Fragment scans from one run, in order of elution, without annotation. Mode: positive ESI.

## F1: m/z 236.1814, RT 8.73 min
#m/z,I
86.096,100
218.130,10
236.185,48

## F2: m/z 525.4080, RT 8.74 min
#m/z,I
97.102,9
168.032,11
175.129,7
189.046,6
225.114,14
285.849,3
327.299,12
385.299,8
394.131,6
412.353,7
457.185,4
478.155,4
510.496,12
522.595,87
523.607,32
525.411,100

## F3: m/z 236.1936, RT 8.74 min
#m/z,I
86.096,100
87.101,15
165.120,16
168.035,22
193.108,14
194.946,14

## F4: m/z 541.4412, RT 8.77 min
#m/z,I
109.064,12
206.877,6
209.110,10
269.302,10
282.268,7
283.283,6
287.152,8
297.093,13
398.194,13
411.375,5
483.403,9
492.204,10
522.419,6
525.407,9
538.571,9
539.366,6
539.468,8
541.442,100

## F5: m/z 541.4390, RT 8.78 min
#m/z,I
117.087,63
125.024,100
133.101,68
163.115,67
206.126,67
213.115,58
235.149,56
283.300,58
309.131,56
333.187,62
340.138,47
469.345,67
484.419,60
492.300,88
521.405,63
523.458,53
538.425,53
539.427,67

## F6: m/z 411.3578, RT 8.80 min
#m/z,I
109.073,13
110.069,10
173.092,15
185.128,12
201.123,13
207.004,9
266.010,9
275.277,10
277.134,12
303.268,13
378.209,9
391.165,9
391.205,11
393.367,9
409.202,12
409.364,10
409.419,12
411.364,100

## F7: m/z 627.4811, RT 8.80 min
#m/z,I
95.089,7
115.077,6
133.087,5
143.107,4
177.140,5
189.105,5
313.273,4
327.147,4
386.182,6
411.352,9
447.296,5
483.369,5
499.367,4
524.395,4
575.512,5
585.989,4
625.084,5
627.477,100

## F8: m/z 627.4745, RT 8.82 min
#m/z,I
101.094,8
117.091,13
133.087,7
153.163,10
155.170,10
159.100,7
172.145,8
190.095,8
211.048,9
237.186,8
281.182,8
329.950,7
356.291,11
357.225,7
411.359,11
459.242,7
461.352,7
627.476,100

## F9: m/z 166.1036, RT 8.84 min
#m/z,I
85.043,42
121.076,61
124.084,100
125.067,48

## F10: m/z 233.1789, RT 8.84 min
#m/z,I
86.094,100
87.089,12
147.016,25
172.088,26
197.117,18
215.994,23

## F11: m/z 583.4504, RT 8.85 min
#m/z,I
86.115,8
94.067,5
157.119,7
189.093,6
215.139,5
248.872,6
265.113,5
270.914,5
280.255,6
284.284,6
353.204,6
411.360,6
439.332,6
516.158,7
523.305,5
558.412,5
581.563,5
583.454,100

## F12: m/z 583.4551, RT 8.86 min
#m/z,I
87.044,5
117.089,11
133.084,9
199.094,5
260.838,7
280.255,13
281.264,8
291.225,6
309.186,7
313.195,6
341.330,6
353.258,7
395.369,7
407.353,5
471.400,5
479.407,5
580.574,5
583.455,100

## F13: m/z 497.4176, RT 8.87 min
#m/z,I
133.091,7
161.101,8
168.038,10
188.103,5
207.088,6
211.038,4
223.119,7
229.042,6
239.257,9
253.136,5
284.811,5
296.301,5
318.783,7
321.142,6
472.231,5
495.398,6
495.576,5
497.416,100

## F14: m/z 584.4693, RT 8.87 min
#m/z,I
148.104,73
169.199,79
175.142,64
223.208,56
225.260,100
229.127,70
235.033,70
239.060,63
245.135,59
283.295,67
284.296,51
342.343,51
343.294,59
349.264,51
351.282,84
414.101,65
564.545,50
564.601,58

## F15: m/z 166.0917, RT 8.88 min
#m/z,I
124.085,100
125.065,48
130.068,44

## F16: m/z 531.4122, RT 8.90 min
#m/z,I
97.101,25
103.011,8
105.003,39
107.013,10
123.010,12
167.184,10
168.041,13
175.037,7
189.100,9
274.191,13
291.201,32
292.194,8
345.213,10
362.132,10
381.830,8
439.253,12
529.379,7
531.415,100

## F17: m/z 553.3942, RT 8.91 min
#m/z,I
149.026,12
170.027,7
183.084,7
193.088,7
215.023,7
216.999,13
224.122,12
239.094,7
263.200,9
283.297,7
299.344,8
313.181,25
328.153,7
550.631,98
551.276,7
551.400,9
551.632,100
553.387,68

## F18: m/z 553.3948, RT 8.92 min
#m/z,I
97.062,11
125.098,9
139.078,8
152.041,8
156.107,7
159.114,9
221.224,8
239.999,9
248.253,7
298.344,20
313.179,20
314.187,11
315.188,9
371.101,7
445.276,7
550.631,88
551.633,72
553.388,100

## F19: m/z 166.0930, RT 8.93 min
#m/z,I
121.085,28
123.074,30
124.085,100
125.088,40
126.104,16
151.013,19

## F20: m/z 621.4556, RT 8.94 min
#m/z,I
168.031,16
211.097,16
227.930,17
247.936,18
269.937,36
274.933,17
287.953,18
289.940,15
290.922,24
351.963,15
353.955,20
393.971,30
413.981,16
415.974,20
455.987,24
493.991,15
540.000,42
621.451,100

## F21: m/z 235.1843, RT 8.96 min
#m/z,I
86.096,100
190.024,22
193.097,28
194.104,20

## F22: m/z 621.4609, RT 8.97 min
#m/z,I
228.972,37
246.918,45
247.932,63
254.923,36
291.933,50
329.961,32
331.960,56
349.959,45
352.940,33
370.956,45
393.969,72
413.976,50
415.969,43
416.952,35
455.990,84
475.990,54
540.007,100
558.008,62

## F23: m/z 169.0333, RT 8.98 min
#m/z,I
82.028,19
111.042,28
151.013,30
152.003,14
169.032,100

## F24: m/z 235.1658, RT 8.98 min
#m/z,I
86.097,100
194.055,13

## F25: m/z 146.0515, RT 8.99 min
#m/z,I
103.955,14
104.043,39
121.966,100
123.963,66
130.021,25
133.959,18
146.049,10

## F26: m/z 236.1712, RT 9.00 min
#m/z,I
86.096,100
87.096,25
94.062,22
176.079,22
195.118,24

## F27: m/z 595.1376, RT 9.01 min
#m/z,I
149.044,27
167.053,100
168.056,29
239.094,29
240.102,29
299.056,21
310.311,22
359.026,44
360.755,18
400.967,28
402.975,24
418.995,28
419.984,41
475.012,46
476.000,32
476.981,26
493.009,28
577.533,23

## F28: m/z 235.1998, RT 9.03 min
#m/z,I
86.096,100
162.120,21
207.186,23

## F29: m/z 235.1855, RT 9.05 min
#m/z,I
86.097,100
87.097,23
177.083,5
190.016,18
198.872,9

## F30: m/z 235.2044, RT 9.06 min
#m/z,I
86.096,100
87.098,14
105.003,12
174.093,10
176.122,11

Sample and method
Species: Homo sapiens
Instrument: maXis
Preparation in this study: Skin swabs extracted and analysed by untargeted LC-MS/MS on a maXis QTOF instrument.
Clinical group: psoriasis
Material: skin swab
Data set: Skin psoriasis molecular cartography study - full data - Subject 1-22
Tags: Skin, Psoriasis
